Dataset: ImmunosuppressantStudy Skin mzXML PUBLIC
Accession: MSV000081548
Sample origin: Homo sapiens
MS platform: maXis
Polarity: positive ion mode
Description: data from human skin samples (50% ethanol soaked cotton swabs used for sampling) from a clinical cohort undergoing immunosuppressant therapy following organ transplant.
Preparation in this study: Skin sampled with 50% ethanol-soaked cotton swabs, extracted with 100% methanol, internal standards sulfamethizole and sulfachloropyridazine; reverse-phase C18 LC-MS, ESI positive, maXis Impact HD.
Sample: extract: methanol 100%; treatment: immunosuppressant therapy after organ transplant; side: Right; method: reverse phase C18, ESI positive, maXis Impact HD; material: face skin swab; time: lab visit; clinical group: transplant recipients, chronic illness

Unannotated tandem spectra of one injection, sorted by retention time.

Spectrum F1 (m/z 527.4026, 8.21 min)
# Large, above 30% of base peak
89.0606 133.0880 177.1121 525.2902
# Medium, 5-30%
131.0692 221.1378 289.1620 333.1881 339.2902 377.2158 413.2982 421.2399 463.2651 481.2565

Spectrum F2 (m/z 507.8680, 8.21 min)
# Large, above 30% of base peak
89.0587 133.0868 177.1133 333.1912 377.2144 421.2422 481.2587
# Medium, 5-30%
97.1000 144.0785 221.1379 289.1602 437.2287 463.2492 501.3327

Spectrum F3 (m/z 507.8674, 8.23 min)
# Large, above 30% of base peak
133.0876 177.1125 289.1606 333.1905 375.1973 377.2146 421.2445 467.3475 481.2589
# Medium, 5-30%
166.0895 210.1182 217.1180 391.2053 505.3329

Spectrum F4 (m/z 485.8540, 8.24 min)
# Large, above 30% of base peak
89.0603 133.0848 177.1110 233.1166 333.1893 377.2198 379.2414 437.2304 438.2387 481.2629 482.2610 483.3433 483.3776 484.3494

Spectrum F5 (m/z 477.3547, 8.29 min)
# Large, above 30% of base peak
477.3540
# Medium, 5-30%
85.0637 249.0722 250.0663 361.1889 363.1999
# Small, below 5%
121.0982 153.0907 203.1859 265.1414 267.1231 283.2592 305.1262 474.4722

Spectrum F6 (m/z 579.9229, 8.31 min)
# Large, above 30% of base peak
117.0935 173.1533 369.2640 427.3022 445.3108 577.4113
# Medium, 5-30%
115.0739 231.1963 311.2197 313.2005 371.2383 429.2820 487.3254 578.4117

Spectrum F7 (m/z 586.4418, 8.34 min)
# Large, above 30% of base peak
582.9020 583.4030 583.9056 584.4084
# Medium, 5-30%
139.0824 195.0982 197.1191 275.1671 307.1830 333.1735 451.3797 467.3372 582.3983 583.8295

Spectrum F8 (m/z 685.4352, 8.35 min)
# Large, above 30% of base peak
685.4344
# Small, below 5%
89.0589 109.1022 133.0850 177.1108 189.1124 227.1285 255.2332 397.2105 403.2430 415.2316 483.3664 552.3184 667.5323

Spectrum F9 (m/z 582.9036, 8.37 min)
# Large, above 30% of base peak
582.9030
# Small, below 5%
165.0951 173.1532 174.1573 195.0990 293.1761 331.2072 369.2592 371.2428 387.2750 427.3011 429.2823 563.3737 580.3843

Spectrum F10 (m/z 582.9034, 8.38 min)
# Large, above 30% of base peak
582.9035
# Medium, 5-30%
173.1548
# Small, below 5%
115.1107 117.0897 167.1079 173.0964 183.1039 231.1944 255.1601 311.2200 313.2004 387.2646 427.3071 430.2936

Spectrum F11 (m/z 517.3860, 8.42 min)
# Large, above 30% of base peak
261.1475
# Medium, 5-30%
163.1155 235.1350 262.1485 355.2788 514.4166 515.3506 517.3860
# Small, below 5%
189.0916 217.1973 263.1218 283.2620 343.2645 387.2058

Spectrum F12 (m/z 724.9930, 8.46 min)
# Large, above 30% of base peak
87.0444 117.0927 175.1346 203.1268 227.1301 283.1487 283.2619 311.2953 359.1962 399.2340 401.2307 475.2848 677.5050 685.4226

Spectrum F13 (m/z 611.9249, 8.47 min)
# Large, above 30% of base peak
611.9255
# Small, below 5%
115.1109 138.0709 173.1561 255.1589 255.2409 259.1187 293.1774 445.3149 486.3452 543.3817 545.3665 609.4067 609.5054

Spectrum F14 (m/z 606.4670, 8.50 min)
# Large, above 30% of base peak
115.1116 173.1541 231.1959
# Medium, 5-30%
117.0901 171.1377 175.1318 311.2206 369.2649 371.2411 427.3034 429.2855 445.3130 563.3755 603.4302

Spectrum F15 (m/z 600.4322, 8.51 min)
# Large, above 30% of base peak
115.1106 117.0904 173.1536
# Medium, 5-30%
147.1157 311.2187 345.2040 369.2620 371.2436 387.2685 427.3016 429.2820 445.3189 487.3243 545.3766

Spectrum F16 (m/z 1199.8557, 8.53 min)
# Large, above 30% of base peak
1199.8560
# Medium, 5-30%
115.1115 173.1540
# Small, below 5%
116.1137 117.0903 174.1566 175.1354 183.0987 231.1958 249.2030 289.2379 1195.9008 1196.8990 1197.9032

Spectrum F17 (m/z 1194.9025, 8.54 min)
# Large, above 30% of base peak
173.1544 1194.8989
# Medium, 5-30%
115.0750 115.1107 116.1123 117.0923 159.1417 174.1559 176.1411 217.1795 231.1965 232.2033 233.1730 291.2225

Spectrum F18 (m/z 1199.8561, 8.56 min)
# Large, above 30% of base peak
1199.8582
# Medium, 5-30%
115.1082 116.1146 173.1530 197.0774 275.2726 321.2342 589.4171 1195.9214 1196.8744 1197.9213
# Small, below 5%
117.0865 569.3586 1194.8822

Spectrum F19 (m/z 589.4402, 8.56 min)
# Large, above 30% of base peak
105.0707 109.1015 133.1019 285.2392 307.1818 315.1633 333.1642 412.3598 417.3348 433.3307 587.3887 587.4247 587.4636 587.5435

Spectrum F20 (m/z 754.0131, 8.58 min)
# Large, above 30% of base peak
87.0438 311.2909 377.2528
# Medium, 5-30%
161.1352 177.1098 233.1758 279.1606 353.2201 487.3288 591.3690 612.4246 750.5214 752.2117 752.4822

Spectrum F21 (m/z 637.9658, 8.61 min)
# Large, above 30% of base peak
95.0846 115.1115 173.1557 225.0712 231.1946 255.2300 309.2784 371.2365 427.3047 429.2841 430.2872 563.3737 635.4647 636.4553

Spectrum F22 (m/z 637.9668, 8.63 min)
# Large, above 30% of base peak
173.1537
# Medium, 5-30%
115.1115 117.0929 174.1578 175.1320 233.1758 255.2299 281.2425 309.2827 311.2184 369.2653 371.2482 429.2829 635.4632

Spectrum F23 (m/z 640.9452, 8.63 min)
# Large, above 30% of base peak
640.9467
# Medium, 5-30%
173.1544 255.2334
# Small, below 5%
115.1129 211.0988 231.1951 369.2653 371.2457 387.2715 427.3059 430.2782 488.3291 543.3914 638.4504

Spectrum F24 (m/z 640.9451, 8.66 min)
# Large, above 30% of base peak
640.9453
# Small, below 5%
115.1113 117.0906 173.1538 255.2327 311.2222 369.2599 371.2398 387.2751 427.3022 429.2847 561.3951 621.4225 638.4493

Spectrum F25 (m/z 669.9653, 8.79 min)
# Large, above 30% of base peak
669.9666
# Medium, 5-30%
171.1380
# Small, below 5%
115.1121 117.0928 173.1549 231.1949 283.2653 313.2044 369.2631 371.2414 387.2705 411.3640 417.2282 429.2802

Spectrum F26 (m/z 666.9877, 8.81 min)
# Large, above 30% of base peak
115.1114 173.1536
# Medium, 5-30%
117.0911 171.1383 174.1575 175.1329 231.1961 233.1762 311.2206 369.2616 371.2406 387.2702 429.2809 485.3422

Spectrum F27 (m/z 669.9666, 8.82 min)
# Large, above 30% of base peak
669.9671
# Small, below 5%
115.1123 117.0901 173.1553 231.1940 311.2190 369.2609 371.2390 429.2833 445.3142 447.2960 487.3231 503.3537 543.3864

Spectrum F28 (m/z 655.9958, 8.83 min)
# Large, above 30% of base peak
115.1110 117.0909 173.1541 429.2807
# Medium, 5-30%
231.1952 233.1793 281.2499 311.2243 369.2613 387.2706 445.3137 487.3271 543.3788 601.4162

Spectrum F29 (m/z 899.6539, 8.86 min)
# Large, above 30% of base peak
115.1113 117.0927 173.1532 175.1339 233.1776 429.2805 899.6495
# Medium, 5-30%
174.1580 214.1554 231.1960 249.2037 311.2243 661.4550 897.5981

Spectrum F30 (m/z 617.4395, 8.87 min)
# Large, above 30% of base peak
617.4384
# Medium, 5-30%
89.0585 227.1991 307.1902 317.1724 333.1669 335.1839 359.2279 361.2371 412.3647 540.0004 558.0158 615.4556 615.5826

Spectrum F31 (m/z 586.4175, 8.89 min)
# Large, above 30% of base peak
301.1429 411.3612 412.3659
# Medium, 5-30%
81.0695 175.1314 302.1458 303.1574 317.1707 319.1916 329.2083 350.2696 397.3481 413.3625 586.4174

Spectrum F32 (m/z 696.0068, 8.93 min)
# Large, above 30% of base peak
115.1115 117.0910 173.1548 231.1941 309.2792 427.3036
# Medium, 5-30%
214.1574 232.2002 269.2505 289.2376 311.2946 371.2417 563.3631 693.4905

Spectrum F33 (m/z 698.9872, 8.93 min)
# Large, above 30% of base peak
698.9875
# Medium, 5-30%
173.1558 417.2244
# Small, below 5%
115.1098 174.1572 214.1561 231.1961 311.2169 371.2347 427.2952 429.2819 503.3571 543.3887 679.4547

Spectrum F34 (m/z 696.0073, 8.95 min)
# Large, above 30% of base peak
115.1114 117.0915 173.1535 231.1955
# Medium, 5-30%
214.1551 233.1737 309.2776 311.2194 311.2961 369.2599 371.2419 387.2724 429.2824 543.3931

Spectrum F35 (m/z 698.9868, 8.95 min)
# Large, above 30% of base peak
698.9880
# Medium, 5-30%
173.1538
# Small, below 5%
115.1115 117.0910 174.1566 231.1954 311.2173 369.2618 371.2377 387.2671 417.2229 429.2817 543.3807 679.4599

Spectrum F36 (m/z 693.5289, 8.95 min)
# Large, above 30% of base peak
115.1120 117.0909 173.1538 231.1943
# Medium, 5-30%
175.1331 233.1735 289.2412 309.2803 311.2189 311.2928 369.2625 429.2828 485.3450 487.3228

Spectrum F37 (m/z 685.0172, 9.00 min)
# Large, above 30% of base peak
117.0922 173.1527 401.2294 402.2322 683.4839
# Medium, 5-30%
115.1115 231.1933 307.2484 369.2617 399.2127 403.2424 427.2997 429.2690 485.3440

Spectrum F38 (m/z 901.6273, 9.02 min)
# Large, above 30% of base peak
283.2628 901.6223
# Medium, 5-30%
117.0913 133.0858 171.1417 233.1767 255.2322 256.2343 313.1976 331.2177 501.3385 899.1328 899.6293 899.6699

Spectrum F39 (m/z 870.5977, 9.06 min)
# Large, above 30% of base peak
87.0420 203.1292 233.1734 283.2684 870.5946
# Medium, 5-30%
145.0865 175.1321 199.1659 221.1199 255.2313 261.1696 319.2079 475.2975 867.5779

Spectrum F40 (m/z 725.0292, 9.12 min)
# Large, above 30% of base peak
115.1120 173.1535 231.1956
# Medium, 5-30%
117.0915 174.1579 175.1324 199.1695 233.1748 311.2184 371.2404 427.3014 429.2813 601.4302 679.4617

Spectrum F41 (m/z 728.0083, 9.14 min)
# Large, above 30% of base peak
728.0087
# Small, below 5%
115.1113 117.0919 171.1379 173.1538 214.1535 231.1972 369.2617 371.2388 427.3011 429.2868 445.3156 487.3270 725.5886

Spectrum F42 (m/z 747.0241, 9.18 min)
# Large, above 30% of base peak
171.1375 309.2800 745.5176
# Medium, 5-30%
172.1407 173.1533 303.2201 310.2834 335.3005 467.2983 743.5352 744.5146 744.5400 744.8289 745.1714

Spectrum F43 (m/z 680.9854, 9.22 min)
# Large, above 30% of base peak
171.1382
# Medium, 5-30%
172.1427 399.2135
# Small, below 5%
89.0592 133.0853 215.1657 401.2340

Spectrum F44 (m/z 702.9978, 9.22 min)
# Large, above 30% of base peak
171.1382
# Medium, 5-30%
172.1410 177.1143 199.1691 215.1671 243.1181 289.1614 295.2681 303.2171 309.2805 310.2850 417.2260 419.2414 701.4945

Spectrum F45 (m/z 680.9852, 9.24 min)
# Large, above 30% of base peak
171.1379
# Medium, 5-30%
172.1416 333.1913 399.2166 401.2319 677.4125
# Small, below 5%
133.0843 195.1224 209.1156 265.1464 284.2622 297.2866 397.2113 429.2842

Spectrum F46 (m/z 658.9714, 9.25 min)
# Large, above 30% of base peak
171.1380
# Medium, 5-30%
133.0866 172.1415 177.1134 249.1099 345.2051 403.2455
# Small, below 5%
109.1018 127.1137 215.1650 333.1876 345.2370 377.2221 419.2248

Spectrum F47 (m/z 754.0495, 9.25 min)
# Large, above 30% of base peak
173.1546 227.2002 231.1955 751.6037
# Medium, 5-30%
115.1116 117.0910 174.1567 228.1998 233.1749 311.2201 429.2793 445.3098 487.3178 735.5239

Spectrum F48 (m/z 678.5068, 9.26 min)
# Large, above 30% of base peak
171.1379 283.2629
# Medium, 5-30%
157.0835 164.0809 165.0875 177.1095 199.1684 279.1630 284.2675 309.2757 361.2355 391.2455 675.5099 676.5035

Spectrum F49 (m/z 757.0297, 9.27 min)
# Large, above 30% of base peak
757.0287
# Medium, 5-30%
173.1549
# Small, below 5%
115.1117 117.0912 185.1315 214.1548 232.1995 233.1718 283.2646 311.2200 371.2430 387.2731 429.2842 755.5267

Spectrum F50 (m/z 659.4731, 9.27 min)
# Large, above 30% of base peak
171.1382 659.4654
# Medium, 5-30%
127.1121 172.1424 249.1094 345.2057 345.2359 362.2378 375.2133 377.2263 401.2331 403.2467 656.4954 657.5060

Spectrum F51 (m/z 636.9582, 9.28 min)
# Large, above 30% of base peak
171.1379
# Medium, 5-30%
172.1407 377.2135 411.3620 412.3669
# Small, below 5%
127.1117 133.0898 283.2626 309.2786 383.2248 413.3682

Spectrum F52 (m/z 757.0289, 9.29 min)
# Large, above 30% of base peak
757.0292
# Medium, 5-30%
173.1538
# Small, below 5%
115.1111 117.0903 185.1344 214.1552 231.1960 283.2635 289.2388 369.2617 371.2430 429.2802 487.3207 601.4243

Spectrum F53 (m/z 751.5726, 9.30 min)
# Large, above 30% of base peak
173.1539
# Medium, 5-30%
115.1109 117.0910 174.1545 175.1339 227.2001 231.1961 233.1757 289.2358 291.2176 371.2425 427.3043 429.2806 445.3116

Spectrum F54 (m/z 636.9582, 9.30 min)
# Large, above 30% of base peak
171.1380
# Medium, 5-30%
147.1158 172.1417 209.1206 255.2307 261.1871 283.2590 309.2783 377.2140 411.3639 634.4841
# Small, below 5%
176.1543 225.1668 343.2238

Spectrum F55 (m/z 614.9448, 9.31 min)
# Large, above 30% of base peak
171.1380
# Medium, 5-30%
133.0851 172.1420 177.1108 283.2606 307.1885 317.1730 329.2066 357.2019 377.2158
# Small, below 5%
289.1613 301.1775 331.2138 421.2438

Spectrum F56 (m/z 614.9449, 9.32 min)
# Large, above 30% of base peak
171.1370
# Medium, 5-30%
127.1073 172.1443 177.1145 283.2621 311.2907 319.1867 329.2105 330.2130 331.1850 377.2218 395.3652
# Small, below 5%
255.2255 327.1983

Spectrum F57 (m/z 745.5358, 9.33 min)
# Large, above 30% of base peak
115.1117 173.1531 309.2794 743.5421
# Medium, 5-30%
89.0603 115.0738 175.1318 231.1959 310.2800 371.2407 429.2790 486.2906 487.2925 742.5240

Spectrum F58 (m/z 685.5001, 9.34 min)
# Large, above 30% of base peak
401.2311 402.2310 685.4999
# Medium, 5-30%
111.0821 281.2455 283.2672 311.2985 317.1758 399.2157 403.2457 411.3791 682.5689 683.4799 683.5642

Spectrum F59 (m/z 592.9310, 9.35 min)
# Large, above 30% of base peak
171.1375
# Medium, 5-30%
95.0826 109.1004 133.0860 172.1404 173.1487 206.8887 209.0771 261.2222 291.1627 313.2728 421.2422 501.3455 591.3237

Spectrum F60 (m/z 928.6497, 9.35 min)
# Large, above 30% of base peak
87.0432 173.1535 203.1284 925.7084 928.6586
# Medium, 5-30%
115.1115 117.0903 175.1356 204.1326 233.1699 341.1950 649.4088 926.6404 926.6938

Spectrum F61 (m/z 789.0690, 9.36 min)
# Large, above 30% of base peak
255.2324 283.2628 309.2773
# Medium, 5-30%
177.1109 256.2376 284.2670 289.1645 377.2135 756.5209 757.0282 785.5471 786.0451 786.5587 787.5640

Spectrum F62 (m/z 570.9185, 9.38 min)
# Large, above 30% of base peak
171.1373
# Medium, 5-30%
87.0422 147.0674 172.1410 205.0797 259.1227 261.1461 281.2483 284.2688 289.1790 304.1701 315.1912 357.2472 569.3864

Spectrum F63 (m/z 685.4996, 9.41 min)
# Large, above 30% of base peak
401.2299 402.2282 682.5645 685.4961
# Medium, 5-30%
205.0997 249.1092 361.2434 385.2014 399.2079 411.3661 681.5584 683.4943 683.5171 683.5670

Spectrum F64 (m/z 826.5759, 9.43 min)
# Large, above 30% of base peak
199.1702
# Medium, 5-30%
89.0660 200.1718 279.1566 281.2474 282.2561 283.2614 309.2725 421.2366 517.2895 557.3854 823.5722 824.5696 826.5803

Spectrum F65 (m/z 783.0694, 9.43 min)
# Large, above 30% of base peak
115.1116 173.1540
# Medium, 5-30%
87.0444 117.0895 174.1555 175.1348 231.1967 233.1743 289.2323 311.2935 369.2590 429.2825 487.3199 561.4006

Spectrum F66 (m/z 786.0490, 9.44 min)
# Large, above 30% of base peak
786.0489
# Medium, 5-30%
173.1536 231.1957 783.5571
# Small, below 5%
115.1114 117.0938 255.2328 283.2631 311.2967 369.2638 371.2367 501.2817 503.3483 783.6127

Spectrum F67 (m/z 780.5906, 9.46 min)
# Large, above 30% of base peak
115.1114 173.1538 231.1961
# Medium, 5-30%
117.0933 174.1554 175.1314 199.1697 233.1730 289.2375 309.2797 369.2646 371.2409 387.2726 429.2792

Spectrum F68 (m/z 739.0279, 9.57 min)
# Large, above 30% of base peak
199.1703
# Medium, 5-30%
200.1753 255.2350 256.2366 283.2661 284.2615 311.2893 333.1901 401.2303 411.3709 479.3158 483.2732 721.4272 736.4599

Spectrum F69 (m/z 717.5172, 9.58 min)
# Large, above 30% of base peak
199.1691 283.2644
# Medium, 5-30%
131.0331 200.1729 255.2329 256.2293 284.2668 311.2949 333.1874 431.2744 432.2906 714.5422 715.5549 717.5262

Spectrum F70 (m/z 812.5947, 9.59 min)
# Large, above 30% of base peak
115.1113 173.1540 199.1715 231.1976 809.5794
# Medium, 5-30%
115.0909 117.0938 133.0905 175.1308 177.1684 185.1351 233.1752 301.2173 371.2483

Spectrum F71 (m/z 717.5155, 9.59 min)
# Large, above 30% of base peak
199.1695 283.2639 717.5167
# Medium, 5-30%
95.0887 175.0922 200.1729 255.2310 256.2391 284.2680 333.1854 431.2804 517.4371 715.5135 715.5497

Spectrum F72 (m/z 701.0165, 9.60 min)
# Large, above 30% of base peak
255.2314 283.2641 309.2790 401.2301
# Medium, 5-30%
256.2350 257.2371 284.2683 310.2831 361.2342 697.4771 697.9789 698.4900 698.9761 701.0074

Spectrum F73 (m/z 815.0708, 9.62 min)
# Large, above 30% of base peak
815.0706
# Medium, 5-30%
115.1107 173.1522 231.1985 307.2679 812.5864
# Small, below 5%
117.0915 171.1372 174.1558 233.1760 312.2253 369.2611 429.2822 811.5946

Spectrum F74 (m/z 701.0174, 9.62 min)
# Large, above 30% of base peak
255.2318 283.2640 309.2796
# Medium, 5-30%
256.2369 284.2682 311.2950 361.2332 377.2153 401.2278 421.2426 573.4465 697.9753 698.9761 699.5143

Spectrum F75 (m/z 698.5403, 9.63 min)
# Large, above 30% of base peak
255.2319 283.2641
# Medium, 5-30%
133.0827 199.1697 256.2374 284.2640 309.2812 311.2897 361.2366 377.2154 401.2295 457.2851 695.5104 695.9915

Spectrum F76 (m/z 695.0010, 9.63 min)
# Large, above 30% of base peak
199.1687 255.2338 283.2640 284.2633 309.2793 310.2787 311.2942
# Medium, 5-30%
200.1746 256.2359 297.2845 377.2140 421.2435 573.4608 691.5320

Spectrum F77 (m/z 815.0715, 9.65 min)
# Large, above 30% of base peak
815.0704
# Medium, 5-30%
115.1119 173.1543 231.1955
# Small, below 5%
171.1398 185.1338 243.1779 269.2459 369.2577 371.2405 372.2444 429.2853 501.2914 812.5977

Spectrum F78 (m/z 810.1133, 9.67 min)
# Large, above 30% of base peak
115.1112 173.1543 231.1949
# Medium, 5-30%
117.0910 174.1560 175.1325 233.1742 249.2027 311.2203 371.2394 427.2963 429.2792 445.3083 487.3246

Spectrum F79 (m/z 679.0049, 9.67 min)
# Large, above 30% of base peak
255.2323 283.2631
# Medium, 5-30%
109.0989 133.0867 256.2373 269.2503 284.2656 297.2755 399.2095 413.2659 421.2408 675.5109 676.5846 677.4075

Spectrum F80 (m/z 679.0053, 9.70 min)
# Large, above 30% of base peak
255.2316 283.2633 284.2660
# Medium, 5-30%
177.1125 189.1135 233.1707 256.2355 257.2365 267.1653 269.2464 309.2818 333.1882 377.2183 677.3984

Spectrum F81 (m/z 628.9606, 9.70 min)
# Large, above 30% of base peak
199.1694 283.2641 315.1589
# Medium, 5-30%
200.1703 289.1637 316.1547 317.1724 319.1889 343.2228 345.2044 345.2386 356.0744 561.4457 627.4579

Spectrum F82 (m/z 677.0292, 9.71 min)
# Large, above 30% of base peak
255.2324 283.2627
# Medium, 5-30%
95.0842 256.2370 284.2701 289.1562 309.2766 333.1773 335.1897 441.2823 525.3802 673.5025 674.5071 675.5140

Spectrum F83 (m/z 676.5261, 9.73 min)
# Large, above 30% of base peak
255.2321 256.2362 283.2629
# Medium, 5-30%
177.1041 227.2019 233.1757 363.2099 417.2751 466.2659 668.4470 672.9845 673.5017 673.5905 674.5037

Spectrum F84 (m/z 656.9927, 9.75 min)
# Large, above 30% of base peak
255.2321 283.2639 309.2812 361.2339
# Medium, 5-30%
284.2685 310.2836 315.1572 333.1880 343.1880 362.2378 373.2309 377.2121 587.4646 654.5286

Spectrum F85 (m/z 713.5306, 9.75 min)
# Large, above 30% of base peak
281.2471 401.2303 713.5306
# Medium, 5-30%
177.1134 282.2513 309.2789 402.2311 403.2430 431.2741 561.4447 562.4543 587.4697 710.5331 711.5114

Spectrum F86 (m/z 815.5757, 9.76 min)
# Large, above 30% of base peak
173.1553 269.2476 813.5832 815.5727
# Medium, 5-30%
115.1116 177.1162 270.2503 297.2762 524.3448 530.3663 564.6401 811.6018 811.6592 812.6000

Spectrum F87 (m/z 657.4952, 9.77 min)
# Large, above 30% of base peak
255.2329 283.2626 309.2795 317.1724 361.2372 657.5038
# Medium, 5-30%
256.2339 284.2686 315.1630 318.1750 345.2032 345.2448 587.4593 655.5294

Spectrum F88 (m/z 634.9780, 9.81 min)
# Large, above 30% of base peak
255.2329 283.2644
# Medium, 5-30%
95.0887 133.0859 199.1678 208.1459 227.1991 309.2820 319.1902 347.2192 348.2238 413.2787 465.2698 632.4260

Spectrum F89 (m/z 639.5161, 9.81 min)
# Large, above 30% of base peak
637.4543 637.5333 637.9562 639.5170
# Medium, 5-30%
233.0744 255.2324 281.2491 283.2643 309.2751 317.1714 327.1938 328.2026 343.2268 381.2964

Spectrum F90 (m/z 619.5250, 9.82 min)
# Large, above 30% of base peak
619.5244
# Medium, 5-30%
211.0988 292.2112 305.1730 331.9554 351.9595 393.9736 455.9886 475.9938 477.9906 540.0012 558.0219 573.3734 617.4520

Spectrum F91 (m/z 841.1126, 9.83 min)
# Large, above 30% of base peak
115.1101 173.1553 231.1959 255.2329 838.6367
# Medium, 5-30%
117.0902 175.1350 233.1741 243.1740 255.1589 312.2245 369.2607 445.3152 774.5995
